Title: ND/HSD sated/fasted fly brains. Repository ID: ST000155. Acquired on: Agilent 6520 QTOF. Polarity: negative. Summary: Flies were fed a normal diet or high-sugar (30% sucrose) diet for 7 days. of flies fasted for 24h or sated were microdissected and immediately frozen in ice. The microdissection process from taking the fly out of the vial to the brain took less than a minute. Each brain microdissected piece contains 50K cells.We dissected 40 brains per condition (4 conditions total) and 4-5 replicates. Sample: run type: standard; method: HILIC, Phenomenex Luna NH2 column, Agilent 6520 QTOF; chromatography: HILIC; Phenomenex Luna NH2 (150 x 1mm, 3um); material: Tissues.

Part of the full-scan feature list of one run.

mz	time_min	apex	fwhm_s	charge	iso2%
293.890	11.42	9.2e2	21	-	-
285.046	11.43	7.3e2	26	-	-
254.962	11.47	5.8e2	7	-	-
192.901	11.48	1.2e3	34	-	-
997.013	11.52	5.5e2	28	-	-
312.896	11.53	5.2e2	13	-	-
908.052	11.53	4.9e2	31	-	-
199.171	11.57	6.9e2	12	-	-
152.935	11.58	6.2e2	17	-	-
248.044	11.58	6.0e2	9	-	-
311.900	11.58	6.0e2	21	-	-
336.897	11.60	6.5e2	27	-	-
256.235	11.62	7.0e2	26	-	-
294.890	11.63	6.6e2	30	-	-
261.057	11.63	6.2e2	48	-	-
958.976	11.63	5.3e2	8	-	-
274.055	11.65	6.3e2	18	-	-
208.070	11.68	1.1e3	43	-	-
129.091	11.68	5.5e2	17	-	-
352.860	11.70	7.3e2	16	-	-
196.904	11.70	6.9e2	17	-	-
214.914	11.72	9.7e2	30	-	-
138.940	11.72	8.6e2	33	-	-
161.012	11.72	5.7e2	10	-	-
270.931	11.73	7.5e2	11	-	-
254.957	11.73	6.6e2	24	-	-
212.915	11.75	5.7e2	10	-	-
174.059	11.77	5.3e2	28	-	-
230.916	11.80	4.9e2	5	-	-
156.986	11.88	8.1e2	23	-	-
958.962	11.93	5.2e2	8	-	-
283.266	11.95	9.7e2	9	-	-
177.036	11.95	7.4e2	19	-	-
254.901	11.95	5.8e2	7	-	-
263.048	11.95	5.1e2	13	-	-
339.035	11.97	5.9e2	5	-	-
156.987	12.00	6.9e2	33	-	-
997.012	12.00	5.7e2	20	-	-
285.100	12.02	1.1e3	10	-	-
208.070	12.03	8.1e2	41	-	-
112.986	12.03	6.6e2	17	-	-
249.033	12.05	8.8e2	6	-	-
246.894	12.05	6.3e2	4	-	-
230.916	12.10	6.2e2	23	-	-
386.815	12.10	5.0e2	18	-	-
294.895	12.12	5.4e2	8	-	-
285.095	12.15	1.1e3	6	-	-
199.169	12.15	6.8e2	74	-	-
706.995	12.18	6.6e2	61	-	-
198.965	12.20	9.4e2	12	-	-
246.899	12.22	7.5e2	16	-	-
121.029	12.22	7.3e2	24	-	-
233.044	12.23	9.9e2	40	-	-
171.136	12.25	7.4e2	6	-	-
210.918	12.27	1.1e3	5	-	-
257.046	12.27	5.7e2	36	-	-
958.977	12.27	5.1e2	13	-	-
285.045	12.27	5.0e2	24	-	-
983.996	12.30	7.8e2	26	-	-
238.899	12.30	5.2e2	12	-	-
220.887	12.32	6.6e2	51	-	-
246.979	12.32	5.1e2	14	-	-
228.933	12.33	6.8e2	12	-	-
164.964	12.37	6.9e2	11	-	-
352.859	12.38	1.0e3	44	-	-
228.930	12.38	7.6e2	25	-	-
137.034	12.38	5.5e2	18	-	-
120.038	12.40	6.9e2	36	-	-
230.920	12.42	6.8e2	4	-	-
216.920	12.42	6.2e2	26	-	-
350.861	12.42	5.8e2	38	-	-
807.991	12.42	4.9e2	6	-	-
164.974	12.45	5.0e2	4	-	-
158.950	12.47	6.6e2	12	-	-
294.896	12.48	9.5e2	22	-	-
94.978	12.48	8.8e2	7	-	-
881.024	12.48	5.5e2	73	-	-
270.935	12.52	7.5e2	4	-	-
124.962	12.52	7.0e2	27	-	-
227.201	12.52	5.8e2	59	-	-
370.869	12.52	4.9e2	13	-	-
249.032	12.53	9.0e2	7	-	-
192.957	12.53	6.5e2	9	-	-
437.087	12.55	1.2e3	10	-	-
176.928	12.57	1.0e3	46	-	-
253.016	12.57	6.8e2	9	-	-
314.921	12.57	5.5e2	7	-	-
143.107	12.58	1.2e3	131	-	-
276.942	12.58	4.9e2	6	-	-
121.029	12.62	8.3e2	9	-	-
214.921	12.62	7.4e2	9	-	-
158.950	12.62	5.6e2	10	-	-
94.981	12.63	1.1e3	68	-	-
128.035	12.63	1.1e3	14	-	-
198.963	12.63	1.0e3	44	-	-
152.937	12.63	8.3e2	64	-	-
181.003	12.65	6.8e2	28	-	-
350.860	12.67	5.8e2	13	-	-
208.072	12.70	8.6e2	11	-	-
156.986	12.70	8.6e2	21	-	-
235.180	12.70	7.2e2	107	-	-
216.916	12.70	5.1e2	12	-	-
233.044	12.72	1.0e3	52	-	-
253.022	12.72	6.4e2	29	-	-
246.896	12.72	6.2e2	12	-	-
196.933	12.72	5.3e2	14	-	-
276.939	12.73	5.1e2	8	-	-
209.069	12.73	5.1e2	6	-	-
285.094	12.75	8.9e2	12	-	-
326.851	12.77	4.9e2	20	-	-
294.899	12.78	7.5e2	24	-	-
336.896	12.83	7.0e2	14	-	-
192.068	12.83	6.3e2	15	-	-
258.920	12.83	5.7e2	10	-	-
177.984	12.88	5.6e2	26	-	-
997.003	12.90	5.5e2	6	-	-
142.020	12.92	6.1e2	48	-	-
339.038	12.93	5.1e2	10	-	-
212.912	12.95	5.6e2	30	-	-
354.853	12.95	5.1e2	17	-	-
134.974	12.98	8.9e2	15	-	-
254.903	12.98	7.8e2	22	-	-
270.928	13.00	7.1e2	20	-	-
171.138	13.02	1.1e3	88	-	-
352.862	13.02	8.2e2	32	-	-
325.016	13.02	7.7e2	13	-	-
177.041	13.03	5.6e2	9	-	-
253.019	13.05	8.2e2	64	-	-
150.938	13.07	6.2e2	9	-	-
140.936	13.07	6.0e2	17	-	-
186.973	13.08	6.6e2	21	-	-
220.885	13.10	8.8e2	19	-	-
135.970	13.10	5.4e2	35	-	-
129.090	13.10	5.4e2	8	-	-
137.936	13.12	5.0e2	17	-	-
285.045	13.13	7.0e2	27	-	-
238.900	13.13	5.6e2	13	-	-
208.070	13.15	1.0e3	43	-	-
199.168	13.15	5.5e2	13	-	-
256.235	13.15	5.2e2	21	-	-
230.915	13.17	7.0e2	23	-	-
294.893	13.20	7.6e2	30	-	-
336.896	13.20	5.1e2	7	-	-
274.882	13.22	6.2e2	14	-	-
143.107	13.23	1.0e3	21	-	-
137.935	13.23	5.1e2	20	-	-
1034.986	13.25	8.8e2	6	-	-
794.003	13.27	1.0e3	9	-	-
352.857	13.28	8.4e2	30	-	-
807.992	13.28	7.4e2	13	-	-
120.038	13.28	6.9e2	9	-	-
1062.024	13.28	5.1e2	8	-	-
350.108	13.28	5.0e2	10	-	-
258.923	13.30	5.8e2	8	-	-
967.998	13.37	7.3e2	9	-	-
983.995	13.37	7.2e2	16	-	-
270.933	13.37	6.3e2	13	-	-
706.993	13.37	5.1e2	58	-	-
330.902	13.38	5.5e2	13	-	-
163.024	13.42	6.3e2	29	-	-
212.911	13.42	5.3e2	19	-	-
235.179	13.43	6.5e2	20	-	-
249.031	13.45	8.8e2	13	-	-
233.042	13.45	6.8e2	6	-	-
285.046	13.45	5.8e2	14	-	-
121.027	13.47	7.9e2	11	-	-
186.976	13.47	5.5e2	13	-	-
274.878	13.47	4.9e2	14	-	-
270.885	13.48	8.3e2	13	-	-
366.887	13.48	6.7e2	19	-	-
258.922	13.48	6.5e2	17	-	-
997.017	13.48	5.3e2	34	-	-
140.937	13.48	5.0e2	32	-	-
152.935	13.50	5.1e2	13	-	-
135.969	13.52	5.2e2	41	-	-
129.092	13.52	5.2e2	16	-	-
325.019	13.53	8.3e2	23	-	-
968.001	13.55	7.0e2	72	-	-
283.264	13.57	1.2e3	91	-	-
199.170	13.57	6.9e2	31	-	-
150.939	13.58	7.1e2	24	-	-
193.053	13.60	7.9e2	34	-	-
122.968	13.60	6.8e2	27	-	-
186.972	13.62	9.0e2	10	-	-
254.904	13.62	5.2e2	9	-	-
1034.992	13.63	8.3e2	43	-	-
214.914	13.67	1.1e3	21	-	-
274.881	13.67	6.6e2	26	-	-
119.976	13.67	4.9e2	10	-	-
177.042	13.70	7.3e2	6	-	-
294.886	13.70	6.8e2	9	-	-
227.199	13.72	5.6e2	11	-	-
248.873	13.72	5.2e2	25	-	-
352.863	13.73	8.1e2	6	-	-
254.899	13.73	5.4e2	10	-	-
174.058	13.75	7.5e2	53	-	-
173.076	13.75	5.1e2	27	-	-
270.926	13.77	8.1e2	6	-	-
386.817	13.77	5.0e2	26	-	-
176.930	13.78	6.0e2	7	-	-
